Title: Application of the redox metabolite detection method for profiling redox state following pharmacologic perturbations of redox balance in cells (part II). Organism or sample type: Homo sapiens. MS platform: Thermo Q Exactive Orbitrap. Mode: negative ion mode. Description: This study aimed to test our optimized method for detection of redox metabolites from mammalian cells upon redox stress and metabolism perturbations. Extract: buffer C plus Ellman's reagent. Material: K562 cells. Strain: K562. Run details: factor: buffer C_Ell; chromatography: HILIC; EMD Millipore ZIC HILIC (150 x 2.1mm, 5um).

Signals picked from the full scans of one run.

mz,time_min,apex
154.975,11.34,4.9e5
362.998,11.34,3.8e5
373.101,11.34,3.0e5
476.959,11.34,2.0e5
151.038,11.34,1.8e5
340.969,11.34,1.5e5
297.883,11.34,1.3e5
197.977,11.34,1.2e5
459.067,11.34,1.2e5
186.990,11.34,9.6e4
545.103,11.34,7.7e4
511.106,11.34,6.5e4
406.032,11.34,6.5e4
449.034,11.34,5.8e4
96.978,11.34,5.7e4
416.954,11.36,9.8e4
325.066,11.36,9.3e4
399.998,11.36,7.2e4
241.012,11.38,7.7e5
147.030,11.38,6.2e5
338.990,11.38,1.4e5
501.042,11.38,8.2e4
83.014,11.38,7.3e4
471.078,11.38,6.2e4
370.980,11.40,8.0e5
372.004,11.40,1.2e5
427.006,11.40,8.4e4
400.994,11.42,3.1e5
275.089,11.42,2.7e5
241.060,11.42,2.2e5
135.971,11.42,2.1e5
201.136,11.42,9.9e4
118.005,11.42,9.2e4
206.968,11.42,9.0e4
263.945,11.42,7.6e4
261.949,11.44,8.0e5
402.012,11.44,2.7e5
368.060,11.44,1.7e5
304.945,11.44,1.3e5
440.133,11.45,3.6e5
744.088,11.45,3.1e5
371.539,11.45,2.7e5
219.563,11.45,2.5e5
282.963,11.45,1.8e5
361.019,11.45,1.3e5
282.954,11.45,1.0e5
402.922,11.45,9.7e4
135.036,11.45,9.6e4
395.024,11.49,1.7e5
289.068,11.49,7.2e4
441.137,11.51,7.0e4
321.055,11.53,8.9e4
295.031,11.53,6.1e4
206.031,11.53,5.6e4
314.906,11.56,3.9e5
643.120,11.56,2.5e5
412.883,11.56,1.4e5
434.865,11.56,1.2e5
254.990,11.56,1.0e5
254.914,11.56,9.0e4
532.842,11.56,6.9e4
348.956,11.56,6.7e4
121.030,11.60,1.1e6
147.030,11.60,6.8e5
89.025,11.60,6.3e5
216.929,11.60,5.1e5
149.009,11.60,2.5e5
336.888,11.60,1.7e5
220.900,11.60,1.2e5
136.962,11.60,7.0e4
146.046,11.64,2.7e5
367.053,11.64,1.9e5
338.067,11.64,1.7e5
197.977,11.64,1.4e5
190.036,11.64,1.1e5
192.920,11.64,7.1e4
238.911,11.64,5.9e4
158.944,11.67,1.1e5
385.063,11.67,7.5e4
456.847,11.67,6.8e4
156.943,11.67,6.2e4
198.918,11.71,1.9e5
205.036,11.71,1.6e5
224.916,11.71,8.3e4
260.893,11.71,7.7e4
380.544,11.71,7.1e4
219.969,11.71,6.8e4
155.108,11.71,6.0e4
374.998,11.74,7.6e5
465.983,11.74,2.2e5
352.969,11.74,2.0e5
236.024,11.74,1.9e5
201.965,11.74,1.2e5
264.952,11.74,9.5e4
384.912,11.74,8.0e4
122.968,11.74,7.4e4
188.957,11.74,5.8e4
343.008,11.76,2.1e5
334.958,11.78,8.9e5
377.014,11.78,5.1e5
359.003,11.78,4.5e5
562.949,11.78,2.0e5
286.934,11.78,1.3e5
244.953,11.78,1.3e5
148.965,11.78,1.1e5
112.988,11.78,1.0e5
169.099,11.78,7.7e4
633.130,11.78,6.9e4
308.916,11.78,5.9e4
305.069,11.80,1.8e5
611.148,11.82,7.7e5
452.083,11.82,2.4e5
617.155,11.82,1.2e5
225.538,11.82,7.9e4
197.999,11.82,5.8e4
409.100,11.84,5.8e4
94.981,11.85,1.0e6
89.025,11.85,6.0e5
293.534,11.85,1.2e5
157.087,11.85,9.8e4
275.089,11.85,8.7e4
588.077,11.89,5.1e5
179.020,11.89,2.7e5
265.020,11.89,2.2e5
197.977,11.89,1.7e5
273.002,11.89,1.2e5
208.947,11.89,1.1e5
100.988,11.89,8.4e4
177.029,11.89,6.9e4
328.906,11.89,6.7e4
186.965,11.93,1.7e5
210.034,11.93,1.3e5
338.005,11.93,8.9e4
281.015,11.93,6.4e4
261.073,11.96,4.4e5
247.057,11.96,2.5e5
526.911,11.96,1.2e5
229.047,11.96,1.1e5
542.890,11.96,7.1e4
300.951,11.96,6.8e4
526.928,11.96,5.6e4
313.005,11.98,7.4e4
275.018,12.00,9.5e5
91.022,12.00,9.3e5
282.953,12.00,5.6e5
264.943,12.00,5.1e5
372.986,12.00,4.0e5
194.936,12.00,3.2e5
506.929,12.00,2.8e5
520.908,12.00,2.6e5
304.982,12.00,2.3e5
493.947,12.00,2.2e5
216.919,12.00,1.7e5
624.894,12.00,1.5e5
204.999,12.00,1.3e5
176.927,12.00,1.0e5
501.935,12.00,9.0e4
370.970,12.00,8.3e4
542.929,12.00,6.3e4
254.904,12.00,6.3e4
553.924,12.00,5.9e4
306.998,12.02,2.6e5
482.990,12.02,6.8e4
522.942,12.02,6.1e4
302.967,12.02,5.9e4
272.992,12.04,4.8e5
323.029,12.04,3.2e5
268.997,12.04,2.6e5
492.933,12.04,1.7e5
111.020,12.04,1.6e5
392.904,12.04,1.3e5
496.989,12.04,9.3e4
158.925,12.04,7.8e4
472.978,12.04,6.2e4
336.869,12.04,5.9e4
251.962,12.07,1.0e6
78.959,12.07,6.1e5
602.913,12.07,5.5e5
442.018,12.07,4.0e5
966.937,12.07,2.1e5
618.878,12.07,1.9e5
700.881,12.07,1.8e5
252.960,12.07,1.6e5
194.917,12.07,1.4e5
988.914,12.07,1.3e5
716.848,12.07,9.6e4
539.985,12.07,8.4e4
500.963,12.07,8.2e4
456.809,12.07,7.9e4
359.990,12.07,7.3e4
232.884,12.07,7.1e4
603.902,12.07,6.9e4
604.897,12.07,6.7e4
290.968,12.09,3.5e5
195.927,12.11,4.3e5
176.917,12.11,3.9e5
97.960,12.11,2.2e5
96.963,12.11,1.9e5
388.936,12.11,1.6e5
174.938,12.11,1.5e5
